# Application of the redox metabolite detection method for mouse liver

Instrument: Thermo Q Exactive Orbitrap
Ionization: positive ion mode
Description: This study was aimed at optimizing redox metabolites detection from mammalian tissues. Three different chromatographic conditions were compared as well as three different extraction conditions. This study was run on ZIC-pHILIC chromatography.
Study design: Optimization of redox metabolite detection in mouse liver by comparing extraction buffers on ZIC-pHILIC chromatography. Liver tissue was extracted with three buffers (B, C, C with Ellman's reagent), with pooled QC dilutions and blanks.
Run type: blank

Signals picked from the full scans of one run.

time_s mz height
595 187.945 2.1e4
595 408.368 1.9e4
595 277.179 1.9e4
595 317.149 1.7e4
595 144.102 1.7e4
595 154.134 1.7e4
595 156.077 1.7e4
595 87.044 1.6e4
595 296.926 1.6e4
595 124.076 1.6e4
597 164.136 2.3e4
597 832.239 1.9e4
597 235.154 1.9e4
597 309.227 1.8e4
597 102.055 1.7e4
598 464.143 2.6e4
598 159.157 2.3e4
598 193.122 1.9e4
598 338.341 1.6e4
600 160.181 2.5e4
600 143.048 2.0e4
600 212.164 1.9e4
602 182.165 1.9e4
602 79.021 1.8e4
602 215.164 1.8e4
602 247.226 1.8e4
604 74.060 2.7e4
604 342.861 2.6e4
606 109.101 2.7e4
606 237.001 1.4e4
609 123.080 2.4e4
609 157.122 2.2e4
609 140.107 1.5e4
611 157.086 2.1e4
611 220.133 2.0e4
611 106.086 2.0e4
611 132.102 1.8e4
613 165.068 2.6e4
613 280.899 1.8e4
613 198.001 1.6e4
613 189.149 1.5e4
613 336.310 1.4e4
615 612.181 2.6e4
615 226.097 2.4e4
615 261.121 2.2e4
615 326.146 1.4e4
617 72.081 2.6e4
617 557.246 2.5e4
617 366.874 2.1e4
617 247.227 2.1e4
617 167.154 2.0e4
617 156.102 2.0e4
617 374.063 1.9e4
617 184.920 1.8e4
617 202.069 1.8e4
620 449.366 2.6e4
620 166.107 2.3e4
620 278.269 2.3e4
620 154.086 2.2e4
620 116.107 2.1e4
620 115.075 1.9e4
620 159.157 1.8e4
622 759.220 2.4e4
622 277.923 2.2e4
622 178.903 2.0e4
624 183.102 2.2e4
624 210.197 2.1e4
624 136.076 2.0e4
624 614.482 2.0e4
624 305.268 1.8e4
624 126.091 1.8e4
624 122.096 1.7e4
626 292.908 2.5e4
626 300.904 2.4e4
626 570.457 2.3e4
626 116.002 2.2e4
626 101.096 2.2e4
626 197.154 2.2e4
626 417.040 2.2e4
626 405.299 2.2e4
626 109.101 2.1e4
626 240.142 2.1e4
626 400.254 2.0e4
626 156.102 1.8e4
626 340.393 1.7e4
628 166.098 2.3e4
628 217.107 2.1e4
628 218.936 1.9e4
628 154.948 1.9e4
628 324.859 1.8e4
628 159.138 1.7e4
628 165.068 1.7e4
628 175.112 1.5e4
630 296.926 2.1e4
630 170.129 1.9e4
630 215.164 1.7e4
630 112.112 1.7e4
630 520.436 1.7e4
630 539.163 1.6e4
630 476.198 1.5e4
633 244.191 2.3e4
633 203.223 2.0e4
633 111.117 1.9e4
633 144.175 1.3e4
635 512.415 2.4e4
635 117.102 2.3e4
635 172.141 1.6e4
635 137.096 1.4e4
637 188.942 2.7e4
637 135.080 2.7e4
637 157.122 2.5e4
637 422.868 2.2e4
637 685.202 2.2e4
637 297.058 1.9e4
637 293.174 1.9e4
637 178.903 1.9e4
637 116.107 1.7e4
637 156.077 1.5e4
639 362.211 2.3e4
639 181.122 1.9e4
639 169.086 1.8e4
639 130.050 1.8e4
639 164.930 1.7e4
644 280.105 2.6e4
644 197.017 1.6e4
646 131.086 2.4e4
646 261.121 2.4e4
646 220.199 2.2e4
646 468.389 2.1e4
646 172.097 2.0e4
646 163.112 1.8e4
646 208.939 1.8e4
646 518.432 1.3e4
648 211.169 2.6e4
648 361.366 2.5e4
648 127.112 2.5e4
648 197.154 2.3e4
648 224.084 2.3e4
648 177.976 1.8e4
648 184.920 1.8e4
648 290.884 1.7e4
648 182.009 1.6e4
648 187.945 1.6e4
650 358.980 2.4e4
650 278.903 2.3e4
650 417.039 2.3e4
650 449.366 2.3e4
650 460.269 2.0e4
650 191.128 1.9e4
652 166.064 2.7e4
652 183.102 2.5e4
652 343.895 2.3e4
652 685.202 2.3e4
652 225.196 2.3e4
652 296.926 2.2e4
652 157.134 2.1e4
652 588.446 2.0e4
652 187.133 2.0e4
652 158.118 1.9e4
655 342.861 2.6e4
655 251.070 2.4e4
655 177.112 2.2e4
655 132.102 2.2e4
655 425.287 2.1e4
655 570.456 2.1e4
655 165.068 1.9e4
655 212.165 1.8e4
655 380.874 1.7e4
655 79.021 1.5e4
655 274.994 1.5e4
657 372.066 2.4e4
657 488.300 2.3e4
657 154.086 2.2e4
657 476.321 2.2e4
657 278.269 2.1e4
657 155.982 1.9e4
659 261.946 2.6e4
659 156.991 2.5e4
659 340.393 2.1e4
659 239.128 2.0e4
659 432.238 1.9e4
659 308.279 1.9e4
659 203.223 1.9e4
659 185.154 1.8e4
659 118.065 1.7e4
663 115.075 2.6e4
663 164.136 1.9e4
663 157.122 1.8e4
663 187.133 1.7e4
663 160.181 1.6e4
663 106.086 1.6e4
663 509.324 1.2e4
666 188.129 2.5e4
666 405.300 2.4e4
666 468.389 2.4e4
666 180.087 2.3e4
666 464.144 2.2e4
666 122.096 2.2e4
666 132.102 2.1e4
666 332.999 2.1e4
666 361.365 1.9e4
666 159.100 1.8e4
666 177.976 1.7e4
666 222.112 1.7e4
668 448.349 2.4e4
668 573.491 2.3e4
668 172.141 1.6e4
668 460.269 1.4e4
670 685.202 2.5e4
670 366.874 2.5e4
670 153.127 2.4e4
670 557.246 2.4e4
670 138.055 2.2e4
670 318.900 2.0e4
670 247.226 1.7e4
670 165.068 1.6e4
670 182.009 1.6e4
672 292.908 2.2e4
672 127.112 2.2e4
672 191.128 1.9e4
672 163.112 1.6e4
674 278.903 2.7e4
674 380.337 2.2e4
674 178.903 2.2e4
674 164.136 2.0e4
674 87.044 1.9e4
674 178.123 1.9e4
674 156.077 1.7e4
674 170.093 1.3e4
676 170.925 2.5e4
676 251.047 2.4e4
676 400.887 2.1e4
676 375.937 1.8e4
676 136.076 1.7e4
676 156.102 1.7e4
676 413.266 1.6e4
676 372.065 1.5e4
679 251.070 2.3e4
679 157.086 2.3e4
679 142.086 2.2e4
679 237.169 2.0e4
679 99.055 1.5e4
679 550.217 1.4e4
681 226.097 2.3e4
681 343.895 2.1e4
681 220.177 1.9e4
681 340.267 1.8e4
681 130.050 1.6e4
681 317.149 1.4e4
683 155.982 2.4e4
683 414.849 2.4e4
683 244.190 2.4e4
683 188.942 2.0e4
683 157.122 1.9e4
683 181.122 1.8e4
683 170.118 1.7e4
685 100.024 2.6e4
685 292.908 2.2e4
685 223.064 2.0e4
685 237.001 1.9e4
685 213.185 1.8e4
685 222.112 1.6e4
687 189.148 2.1e4
687 759.220 1.9e4
687 198.112 1.9e4
687 413.266 1.9e4
687 159.157 1.4e4
690 297.960 2.6e4
690 178.123 2.0e4
690 400.305 1.7e4
690 422.337 1.6e4
690 223.096 1.6e4
692 154.086 2.3e4
692 449.366 1.9e4
692 239.128 1.8e4
692 372.065 1.7e4
692 309.227 1.3e4
694 90.091 2.4e4
694 237.169 1.9e4
694 193.159 1.8e4
694 351.937 1.8e4
694 277.923 1.7e4
694 172.141 1.6e4
696 166.107 2.7e4
696 422.868 2.4e4
696 170.925 2.3e4
696 217.107 2.3e4
696 131.086 2.2e4
696 284.867 2.0e4
696 247.227 1.8e4
696 143.082 1.8e4
696 184.133 1.6e4
696 577.413 1.5e4
696 173.117 1.5e4
696 87.044 1.5e4
698 302.868 2.7e4
698 280.105 2.6e4
698 424.363 2.3e4
698 122.096 1.9e4
698 539.163 1.3e4
701 185.154 2.6e4
701 274.944 2.5e4
701 708.487 2.2e4
701 172.097 2.1e4
701 99.055 1.6e4
703 278.269 2.5e4
703 191.128 1.9e4
703 239.128 1.8e4
703 137.096 1.6e4
703 151.075 1.6e4
703 156.077 1.4e4
705 464.144 2.5e4
705 573.491 2.1e4
707 178.131 2.5e4
707 223.064 2.3e4
707 131.086 2.1e4
707 117.102 2.0e4
707 182.024 1.9e4
707 218.975 1.8e4
707 344.892 1.8e4
707 752.514 1.7e4
709 117.139 2.6e4
709 225.196 2.3e4
709 224.979 2.3e4
709 180.894 2.2e4
709 425.287 2.0e4
709 270.885 1.9e4
709 343.895 1.7e4
712 198.896 2.4e4
712 305.268 2.2e4
712 244.024 2.2e4
712 120.044 2.1e4
712 380.336 2.0e4
712 181.122 1.7e4
712 289.273 1.6e4
712 262.165 1.4e4
714 468.389 2.1e4
714 222.911 1.9e4
714 262.888 1.7e4
714 342.861 1.5e4
714 310.877 1.4e4
716 261.946 2.6e4
716 223.945 2.4e4
716 164.930 2.3e4
716 188.129 2.1e4
716 304.860 1.7e4
716 277.923 1.6e4
718 87.044 2.2e4
718 238.180 2.2e4
718 72.081 1.7e4
718 218.936 1.6e4
718 460.269 1.5e4
718 297.058 1.4e4
720 178.123 2.6e4
720 327.253 2.5e4
720 685.202 2.5e4
720 203.223 1.9e4
720 686.200 1.8e4
720 195.088 1.7e4
722 351.937 2.5e4
722 90.091 2.1e4
722 170.118 2.0e4
722 178.903 2.0e4
722 115.075 1.8e4
722 472.339 1.8e4
722 405.300 1.7e4
722 184.073 1.7e4
722 79.021 1.6e4
725 138.055 2.2e4
725 374.062 2.1e4
725 175.112 1.5e4
727 173.165 2.6e4
727 336.105 2.2e4
727 448.350 2.1e4
727 143.082 1.9e4
727 183.138 1.6e4
727 121.101 1.6e4
729 157.122 2.6e4
729 183.102 2.6e4
729 252.123 2.5e4
729 139.075 2.3e4
729 488.300 2.1e4
729 240.142 2.1e4
729 179.128 2.1e4
729 165.068 1.5e4
731 128.071 2.3e4
731 155.982 1.9e4
733 170.925 2.5e4
733 223.064 2.3e4
733 142.948 2.3e4
733 158.118 2.2e4
733 220.178 2.2e4
733 226.097 2.1e4
733 261.121 1.8e4
733 247.226 1.7e4
736 180.159 2.5e4
736 181.122 2.4e4
736 304.899 2.4e4
736 577.413 1.6e4
736 106.086 1.5e4
